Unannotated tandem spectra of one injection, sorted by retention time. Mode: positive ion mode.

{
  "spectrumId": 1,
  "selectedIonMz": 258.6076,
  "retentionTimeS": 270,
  "ms2": [[77.040,4],[95.051,5],[105.035,100],[106.039,10],[112.994,4],[115.008,4],[117.003,4],[131.003,3],[133.019,4],[149.014,2],[151.030,3],[160.994,30],[161.998,2],[163.078,32],[164.081,5],[175.010,3],[179.004,59],[180.008,5],[191.063,5],[193.020,6],[197.015,82],[198.019,8],[209.073,3],[211.032,8],[215.026,86],[216.029,6],[229.042,4],[233.037,4]]
}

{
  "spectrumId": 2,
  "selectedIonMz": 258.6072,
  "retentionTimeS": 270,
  "ms2": [[77.040,5],[95.050,5],[105.035,100],[106.039,10],[112.993,5],[115.008,3],[117.003,3],[131.004,3],[133.020,5],[151.030,3],[160.994,29],[161.997,3],[163.078,26],[164.081,4],[175.009,3],[179.004,57],[180.008,6],[191.063,4],[193.020,5],[197.015,78],[198.019,6],[209.073,3],[211.031,6],[215.026,82],[216.029,7],[229.041,4],[233.037,3]]
}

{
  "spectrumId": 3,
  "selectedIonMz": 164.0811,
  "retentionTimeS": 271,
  "ms2": [[77.040,18],[95.050,20],[105.036,100],[106.040,7]]
}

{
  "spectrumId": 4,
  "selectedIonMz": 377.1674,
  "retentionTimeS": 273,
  "ms2": [[105.035,34],[106.038,3],[133.019,3],[160.993,12],[163.078,4],[173.051,4],[179.004,20],[191.061,9],[197.015,33],[197.086,6],[198.018,2],[206.091,2],[209.071,8],[215.026,35],[216.029,3],[237.048,2],[249.104,4],[255.058,3],[258.105,100],[259.108,5],[261.004,5],[277.078,5],[295.090,26],[296.093,3],[313.100,23],[314.104,3]]
}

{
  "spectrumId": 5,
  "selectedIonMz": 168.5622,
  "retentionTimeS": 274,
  "ms2": [[56.966,5],[77.040,26],[84.961,23],[88.993,2],[95.050,26],[96.054,3],[96.997,3],[105.037,100],[106.042,11],[112.993,31],[115.009,17],[116.987,4],[120.983,3],[128.990,3],[131.003,15],[133.019,16],[146.999,2],[149.014,8],[151.028,8],[160.996,4],[165.044,3]]
}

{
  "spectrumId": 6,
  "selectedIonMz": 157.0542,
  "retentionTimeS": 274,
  "ms2": [[77.040,36],[95.050,33],[105.037,100],[106.046,8],[112.992,33],[115.008,31],[117.004,6],[131.002,29],[133.019,13],[142.984,4],[149.014,21],[151.029,8]]
}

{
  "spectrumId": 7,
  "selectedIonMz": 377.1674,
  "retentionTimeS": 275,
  "ms2": [[105.035,24],[136.067,3],[145.072,8],[154.078,2],[157.055,3],[160.994,18],[163.078,3],[166.059,2],[173.051,5],[179.004,32],[180.008,2],[189.045,3],[191.062,11],[197.015,47],[197.086,25],[198.018,4],[206.091,10],[207.057,2],[209.071,9],[215.026,50],[216.029,4],[233.036,2],[237.047,3],[255.058,4],[258.105,100],[259.109,5],[261.005,2],[277.079,16],[289.136,2],[295.090,53],[296.093,7],[313.100,23],[314.104,3],[319.053,3]]
}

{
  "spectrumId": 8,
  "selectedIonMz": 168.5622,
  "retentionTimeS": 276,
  "ms2": [[56.969,6],[72.938,3],[77.040,24],[84.961,18],[95.050,34],[96.997,3],[102.971,5],[105.037,100],[106.041,12],[110.976,5],[112.992,40],[113.995,3],[115.008,15],[117.002,3],[128.988,3],[129.996,2],[131.004,33],[133.019,18],[139.006,3],[145.019,7],[147.035,5],[148.008,5],[149.014,15],[151.031,7],[160.993,3],[163.033,3],[165.044,7],[167.025,4]]
}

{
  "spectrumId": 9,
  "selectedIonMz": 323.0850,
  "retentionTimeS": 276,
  "ms2": [[105.036,3],[112.992,3],[160.993,26],[161.996,3],[179.005,67],[180.008,4],[191.061,2],[197.015,95],[198.018,6],[215.026,100],[216.029,7],[233.035,3],[277.080,3],[295.090,11],[313.101,7],[323.085,3]]
}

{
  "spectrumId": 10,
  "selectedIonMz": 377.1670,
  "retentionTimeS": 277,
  "ms2": [[105.035,27],[106.038,2],[136.067,3],[145.072,10],[154.077,2],[157.054,4],[160.993,17],[163.077,3],[173.051,5],[179.004,34],[180.008,2],[189.047,3],[191.062,13],[197.015,48],[197.086,26],[198.019,4],[206.092,11],[207.058,2],[209.071,10],[215.026,55],[216.029,5],[233.037,3],[237.046,4],[255.058,5],[258.105,100],[259.108,6],[277.078,15],[278.083,2],[289.137,3],[295.089,58],[296.094,7],[313.100,25],[314.104,3],[319.053,3]]
}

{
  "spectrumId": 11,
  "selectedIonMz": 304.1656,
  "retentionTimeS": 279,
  "ms2": [[83.088,8],[105.035,41],[112.992,7],[131.005,7],[160.993,26],[173.051,11],[179.004,61],[189.046,6],[191.062,22],[195.071,9],[197.015,91],[198.018,8],[199.066,10],[207.057,8],[209.073,12],[211.066,9],[213.083,21],[215.025,100],[216.030,9],[217.077,10],[225.083,7],[229.077,17],[231.094,33],[239.099,5],[243.093,10],[247.088,20],[251.100,27],[253.114,8],[257.109,7],[259.126,8],[269.109,90],[270.113,11],[271.125,15],[287.120,77],[288.125,9],[295.090,16]]
}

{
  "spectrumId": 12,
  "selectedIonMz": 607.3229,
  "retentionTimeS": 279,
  "ms2": [[247.089,3],[251.098,2],[261.111,4],[269.109,8],[277.220,2],[287.121,8],[351.189,11],[352.192,3],[353.236,5],[367.212,2],[369.200,51],[370.203,10],[371.203,2],[387.210,100],[388.213,22],[389.215,3],[605.345,2],[607.322,7]]
}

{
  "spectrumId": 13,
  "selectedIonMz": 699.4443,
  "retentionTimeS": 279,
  "ms2": [[269.109,3],[287.118,2],[351.188,3],[353.234,3],[367.214,4],[369.200,55],[370.203,10],[371.205,2],[387.210,100],[388.214,18],[389.215,3],[699.444,15]]
}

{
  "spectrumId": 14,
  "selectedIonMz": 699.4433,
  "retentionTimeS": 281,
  "ms2": [[269.109,3],[287.120,3],[351.189,4],[353.233,6],[367.210,3],[369.199,71],[370.203,14],[371.204,3],[387.210,100],[388.213,19],[389.215,3],[699.443,14]]
}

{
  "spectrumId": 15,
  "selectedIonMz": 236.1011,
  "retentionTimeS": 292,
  "ms2": [[79.054,5],[83.086,6],[105.035,37],[107.086,5],[125.098,6],[126.067,5],[131.003,18],[137.029,6],[139.010,5],[139.075,9],[141.024,5],[149.014,10],[153.024,29],[155.041,5],[157.019,6],[165.023,9],[171.035,53],[175.027,9],[178.123,13],[179.038,5],[181.055,6],[183.035,16],[189.045,59],[190.048,6],[191.040,7],[193.037,6],[197.050,8],[199.065,10],[201.045,27],[207.055,11],[209.052,42],[215.061,9],[217.076,10],[227.061,100],[228.062,8],[231.056,8]]
}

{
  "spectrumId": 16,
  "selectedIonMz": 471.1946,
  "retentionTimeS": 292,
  "ms2": [[125.096,3],[143.108,3],[171.104,3],[189.043,3],[189.115,5],[209.051,10],[217.080,3],[227.062,33],[227.128,8],[228.063,4],[233.080,10],[241.079,5],[245.072,95],[245.140,6],[246.075,11],[247.084,3],[259.089,10],[261.113,48],[262.114,5],[263.083,85],[264.086,8],[267.084,3],[277.095,3],[281.092,6],[283.089,19],[284.088,3],[301.098,89],[302.102,12],[319.108,31],[320.112,7],[335.188,3],[415.165,4],[468.265,4],[469.237,5],[469.277,7],[471.193,100]]
}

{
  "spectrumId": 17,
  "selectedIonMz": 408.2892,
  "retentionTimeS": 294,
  "ms2": [[95.084,2],[107.085,2],[109.105,3],[114.067,100],[115.070,6],[127.114,3],[147.119,3],[151.113,5],[165.128,5],[179.146,4],[219.189,2],[229.076,3],[247.086,7],[259.136,5],[259.205,2],[267.095,3],[277.217,17],[278.218,4],[285.103,13],[292.232,3],[295.230,65],[296.232,12],[335.223,3],[390.274,2],[405.227,6],[406.228,7],[406.274,6],[408.288,13]]
}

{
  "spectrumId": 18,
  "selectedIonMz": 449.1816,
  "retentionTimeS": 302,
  "ms2": [[111.083,1],[121.062,1],[125.099,1],[133.065,4],[139.052,3],[139.113,1],[142.162,2],[149.060,1],[191.106,2],[193.120,3],[227.130,2],[233.078,2],[234.082,1],[241.146,2],[249.149,2],[259.156,1],[261.113,2],[271.209,1],[278.177,1],[279.160,1],[291.159,3],[307.156,1],[309.172,1],[327.144,1],[333.096,22],[334.100,4],[351.216,4],[352.222,1],[353.194,1],[429.248,1],[433.256,1],[446.267,1],[447.171,1],[447.234,9],[447.283,10],[449.181,100]]
}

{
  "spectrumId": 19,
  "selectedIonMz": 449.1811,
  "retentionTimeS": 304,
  "ms2": [[121.101,2],[123.045,1],[125.097,2],[133.066,17],[134.069,2],[142.160,1],[149.029,1],[149.061,4],[158.119,2],[163.076,1],[165.089,2],[191.108,1],[193.122,4],[227.129,2],[229.071,8],[233.079,2],[234.085,1],[241.146,2],[247.087,2],[249.148,2],[259.157,1],[261.107,1],[271.208,3],[291.162,2],[333.097,19],[333.165,2],[334.099,3],[335.182,2],[351.217,2],[391.216,1],[433.260,2],[446.258,2],[446.295,1],[447.241,9],[447.279,8],[449.181,100]]
}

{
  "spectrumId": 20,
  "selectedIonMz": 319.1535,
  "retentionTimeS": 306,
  "ms2": [[93.071,3],[98.978,3],[105.033,4],[109.103,4],[119.083,3],[132.081,3],[137.097,4],[148.113,3],[149.061,3],[163.073,3],[167.061,4],[177.040,3],[179.004,4],[182.130,2],[183.073,3],[185.049,2],[185.073,6],[197.010,6],[197.116,13],[198.119,4],[199.071,3],[209.045,2],[215.023,4],[227.066,5],[237.106,4],[245.072,4],[245.118,3],[259.018,4],[261.112,3],[302.252,4],[305.262,5],[317.174,7],[319.153,100]]
}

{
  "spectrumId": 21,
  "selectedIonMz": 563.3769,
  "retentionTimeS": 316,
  "ms2": [[114.067,1],[135.080,1],[227.129,1],[251.126,1],[261.113,1],[277.178,1],[323.184,1],[353.100,1],[447.274,1],[503.304,1],[560.324,1],[561.260,1],[561.344,8],[563.377,100]]
}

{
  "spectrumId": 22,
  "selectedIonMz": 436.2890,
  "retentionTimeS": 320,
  "ms2": [[97.102,3],[107.085,3],[121.040,13],[125.096,6],[127.112,4],[135.117,2],[139.051,100],[140.054,7],[417.277,7],[418.277,2],[433.257,10],[434.261,4],[436.286,20]]
}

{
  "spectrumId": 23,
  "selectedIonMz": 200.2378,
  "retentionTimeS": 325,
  "ms2": [[81.071,6],[110.976,10],[117.069,9],[138.956,7],[140.959,14],[143.017,6],[155.038,7],[156.968,14],[158.970,18],[159.033,6],[161.013,6],[171.032,6],[174.981,27],[175.972,8],[176.981,37],[177.979,6],[189.045,9],[194.991,21],[200.238,100]]
}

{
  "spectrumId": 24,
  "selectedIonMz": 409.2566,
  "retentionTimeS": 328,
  "ms2": [[85.030,2],[99.080,2],[109.101,3],[114.066,13],[125.095,2],[127.112,2],[135.119,2],[149.099,2],[162.093,2],[209.116,2],[211.146,2],[233.065,2],[238.213,2],[241.077,2],[247.083,2],[249.065,2],[249.145,3],[269.135,6],[333.172,2],[335.190,4],[349.154,2],[351.170,2],[352.166,2],[353.199,5],[367.181,4],[370.880,2],[371.210,3],[385.193,8],[386.197,2],[387.146,2],[389.220,3],[406.303,3],[407.242,9],[407.283,2],[407.320,3],[409.256,100]]
}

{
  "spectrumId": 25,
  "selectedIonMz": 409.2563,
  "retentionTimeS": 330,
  "ms2": [[81.070,2],[83.086,1],[93.070,2],[95.085,2],[107.085,3],[114.066,11],[127.115,1],[133.064,3],[133.100,2],[151.110,1],[215.062,2],[229.075,2],[238.221,2],[245.073,2],[247.084,2],[249.066,2],[249.148,3],[259.089,2],[261.104,2],[269.136,4],[325.168,1],[335.186,2],[341.204,2],[349.163,2],[351.163,3],[353.202,3],[367.185,4],[369.193,3],[371.210,3],[385.193,7],[389.226,1],[406.230,2],[406.300,2],[407.238,7],[407.321,2],[409.256,100]]
}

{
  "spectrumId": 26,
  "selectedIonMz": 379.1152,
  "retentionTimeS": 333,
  "ms2": [[77.039,2],[81.070,3],[83.060,2],[93.071,2],[105.034,8],[107.085,6],[121.101,3],[137.099,2],[139.113,3],[149.059,12],[149.097,2],[153.091,2],[157.100,2],[191.071,2],[202.102,2],[206.163,2],[213.051,2],[215.127,9],[227.059,3],[229.075,3],[233.072,2],[234.123,2],[259.152,2],[350.242,2],[353.200,2],[361.255,2],[363.302,4],[376.273,2],[377.228,18],[377.281,2],[377.318,11],[379.116,100]]
}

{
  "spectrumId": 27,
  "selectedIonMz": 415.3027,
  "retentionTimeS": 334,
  "ms2": [[84.081,1],[85.026,1],[105.033,1],[107.085,1],[109.099,1],[119.088,2],[121.101,1],[123.041,1],[125.096,1],[129.106,1],[130.086,1],[147.046,1],[147.114,1],[163.077,1],[172.946,1],[190.953,1],[199.066,1],[204.133,1],[217.080,1],[243.098,1],[247.080,1],[259.084,1],[261.102,1],[297.243,1],[335.190,1],[351.182,1],[353.200,1],[359.220,1],[367.174,1],[371.206,1],[385.188,1],[387.201,1],[389.221,3],[413.227,2],[413.288,11],[415.304,100]]
}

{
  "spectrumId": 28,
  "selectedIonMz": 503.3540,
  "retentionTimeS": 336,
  "ms2": [[93.069,1],[107.084,1],[135.119,1],[145.103,1],[151.076,1],[159.117,1],[230.249,1],[233.078,1],[235.090,1],[247.085,1],[261.113,2],[269.115,1],[277.005,1],[305.146,1],[305.198,1],[317.175,1],[345.204,1],[363.137,1],[381.142,1],[399.152,5],[400.164,1],[401.146,1],[417.159,4],[418.162,1],[435.177,1],[485.347,1],[500.191,1],[500.263,1],[500.309,1],[501.162,1],[501.282,6],[501.333,12],[503.355,100]]
}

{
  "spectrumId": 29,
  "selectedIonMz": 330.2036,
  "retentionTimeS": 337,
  "ms2": [[69.070,4],[71.086,6],[81.072,6],[91.053,3],[93.071,6],[95.086,7],[105.038,3],[107.086,5],[109.101,9],[119.085,4],[121.100,6],[125.097,6],[131.084,4],[133.101,5],[135.116,9],[143.084,3],[147.119,5],[149.057,6],[151.111,4],[153.087,3],[163.110,5],[165.095,3],[173.009,5],[217.078,3],[219.052,5],[229.192,3],[241.077,4],[245.068,3],[247.081,4],[251.119,6],[265.143,4],[283.155,5],[294.278,5],[328.186,7],[328.253,8],[330.203,100]]
}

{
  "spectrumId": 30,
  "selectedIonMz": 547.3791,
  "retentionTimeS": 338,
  "ms2": [[107.083,1],[123.118,1],[149.056,1],[153.091,1],[165.089,1],[191.108,1],[193.119,1],[233.111,1],[248.105,1],[251.125,1],[261.109,2],[263.086,1],[289.179,1],[307.150,1],[335.225,1],[337.105,1],[337.240,1],[353.203,1],[369.183,1],[371.227,1],[387.208,1],[431.276,1],[435.233,1],[447.270,1],[489.327,1],[544.259,1],[544.340,1],[545.228,1],[545.356,16],[547.380,100]]
}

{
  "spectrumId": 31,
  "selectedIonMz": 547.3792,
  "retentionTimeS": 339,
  "ms2": [[107.084,1],[125.097,1],[133.065,1],[133.084,1],[147.082,1],[149.059,1],[153.093,1],[163.074,1],[173.133,1],[191.068,1],[191.103,1],[209.115,1],[233.102,1],[248.100,2],[249.115,1],[249.147,1],[260.165,1],[261.108,2],[291.156,1],[307.150,1],[307.186,1],[335.176,1],[335.219,1],[337.105,1],[351.173,1],[369.186,1],[429.262,1],[431.273,1],[449.298,1],[489.273,1],[489.323,1],[544.335,1],[545.356,17],[547.380,100]]
}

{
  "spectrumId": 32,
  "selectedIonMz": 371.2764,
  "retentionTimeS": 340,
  "ms2": [[93.070,2],[105.034,3],[121.101,3],[133.101,3],[139.049,2],[147.044,6],[149.061,6],[163.077,2],[191.072,2],[207.054,4],[213.045,2],[215.056,2],[217.075,3],[233.067,4],[245.070,5],[247.084,2],[251.120,3],[263.079,3],[277.103,3],[283.157,6],[297.989,3],[301.134,3],[301.169,10],[319.235,2],[333.171,3],[351.181,2],[353.200,4],[361.222,8],[361.727,4],[369.196,3],[369.263,23],[371.277,100]]
}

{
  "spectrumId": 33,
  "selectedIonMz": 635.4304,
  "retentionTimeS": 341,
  "ms2": [[109.100,1],[133.085,1],[138.094,1],[165.131,1],[207.099,1],[216.118,1],[227.128,1],[245.149,1],[277.177,1],[279.191,1],[291.159,1],[292.166,1],[293.207,1],[307.158,1],[333.180,1],[335.221,1],[351.202,1],[353.193,1],[371.213,1],[379.113,2],[395.140,1],[409.344,2],[417.222,1],[419.237,1],[433.270,1],[439.316,1],[451.168,1],[455.201,1],[457.333,1],[515.227,1],[575.247,2],[632.345,1],[633.271,1],[633.361,5],[633.413,13],[635.432,100]]
}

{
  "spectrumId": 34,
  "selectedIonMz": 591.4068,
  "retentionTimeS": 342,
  "ms2": [[125.095,2],[133.097,1],[153.092,1],[171.100,1],[189.113,2],[191.107,1],[207.098,1],[227.128,4],[233.073,1],[245.064,1],[245.111,1],[245.135,1],[261.109,1],[279.190,1],[291.156,1],[307.191,1],[333.168,1],[335.176,1],[351.186,1],[369.192,1],[369.224,1],[370.235,1],[377.189,1],[379.110,1],[387.240,3],[388.250,1],[397.222,1],[413.342,1],[415.235,1],[539.323,1],[557.327,1],[588.323,1],[588.358,1],[588.385,1],[589.391,14],[591.406,100]]
}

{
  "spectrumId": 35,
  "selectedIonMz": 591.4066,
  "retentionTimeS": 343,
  "ms2": [[97.099,1],[99.045,1],[123.042,1],[125.098,1],[149.092,1],[171.099,2],[189.111,2],[195.102,1],[205.120,1],[227.128,5],[245.139,2],[249.148,1],[275.125,1],[277.103,1],[279.157,1],[305.166,1],[335.221,1],[351.183,1],[353.195,1],[369.199,1],[369.224,1],[371.211,1],[377.188,1],[381.134,1],[387.234,2],[391.207,1],[397.225,1],[413.339,1],[415.225,1],[435.227,1],[539.320,1],[557.333,1],[588.324,1],[588.380,1],[589.388,18],[591.407,100]]
}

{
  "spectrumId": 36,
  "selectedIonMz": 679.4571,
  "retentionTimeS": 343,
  "ms2": [[114.066,1],[153.091,1],[179.106,1],[184.077,1],[187.142,1],[225.111,1],[227.127,1],[251.126,1],[265.266,1],[267.153,1],[319.196,1],[335.221,1],[337.230,1],[351.174,1],[351.213,1],[353.194,1],[363.181,1],[365.146,1],[365.191,1],[367.208,2],[369.203,1],[371.212,1],[381.133,1],[385.196,1],[389.219,1],[437.195,7],[438.197,7],[439.201,2],[440.194,1],[461.251,1],[659.381,1],[676.329,1],[676.372,1],[676.425,1],[677.442,13],[679.460,100]]
}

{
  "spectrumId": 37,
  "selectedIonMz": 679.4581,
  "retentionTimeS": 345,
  "ms2": [[125.097,1],[177.052,1],[184.076,1],[227.131,1],[265.263,2],[337.230,1],[353.196,1],[363.205,1],[365.190,1],[365.225,1],[367.178,1],[367.204,2],[367.248,1],[371.205,2],[381.125,2],[383.172,1],[415.214,1],[437.193,44],[438.196,43],[439.198,10],[440.203,1],[493.240,1],[676.360,1],[676.427,1],[677.443,19],[679.459,100]]
}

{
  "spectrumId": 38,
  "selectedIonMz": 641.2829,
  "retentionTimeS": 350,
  "ms2": [[125.097,16],[155.108,9],[199.147,9],[227.129,48],[245.072,17],[263.080,17],[268.267,13],[285.102,8],[293.215,10],[301.096,18],[331.182,16],[333.201,11],[335.217,45],[336.219,9],[337.106,8],[337.234,22],[341.188,11],[351.185,9],[353.205,10],[369.194,14],[371.208,16],[381.128,21],[382.139,18],[397.152,8],[397.217,8],[415.162,11],[453.177,65],[454.181,19],[471.190,22],[472.200,9],[638.318,9],[638.379,30],[638.431,18],[639.334,35],[639.424,14],[641.282,100]]
}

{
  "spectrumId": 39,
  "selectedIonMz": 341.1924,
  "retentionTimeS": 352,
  "ms2": [[67.054,4],[93.069,4],[95.083,9],[105.032,10],[105.069,6],[107.085,5],[109.064,4],[109.099,5],[123.116,3],[131.087,5],[133.101,8],[136.922,7],[141.091,5],[141.127,4],[147.118,5],[154.932,6],[155.106,6],[158.995,4],[172.942,6],[173.132,3],[190.950,6],[193.122,4],[217.038,4],[217.075,4],[227.056,4],[229.074,4],[245.067,10],[245.108,4],[247.081,9],[259.164,9],[269.139,9],[277.265,3],[285.130,21],[291.282,4],[339.249,5],[341.192,100]]
}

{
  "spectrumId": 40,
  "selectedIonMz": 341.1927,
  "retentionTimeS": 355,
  "ms2": [[93.069,8],[95.084,12],[97.066,6],[105.033,9],[105.070,8],[109.100,14],[119.086,6],[123.116,8],[127.113,5],[133.063,6],[136.920,10],[137.093,8],[151.073,8],[154.932,18],[155.107,7],[163.073,12],[172.941,14],[203.070,6],[229.072,9],[231.055,6],[231.083,7],[233.067,6],[235.148,5],[245.069,8],[247.086,8],[259.171,13],[263.073,6],[285.129,27],[337.141,6],[339.241,17],[341.193,100]]
}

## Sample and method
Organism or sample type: Homo sapiens
Acquired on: impact
Sample: method: C18 reverse phase, positive ESI, Bruker Maxis Impact; material: feces; extract: methanol-water (1:1); clinical group: healthy
Data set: SEED Grants - - Fecal
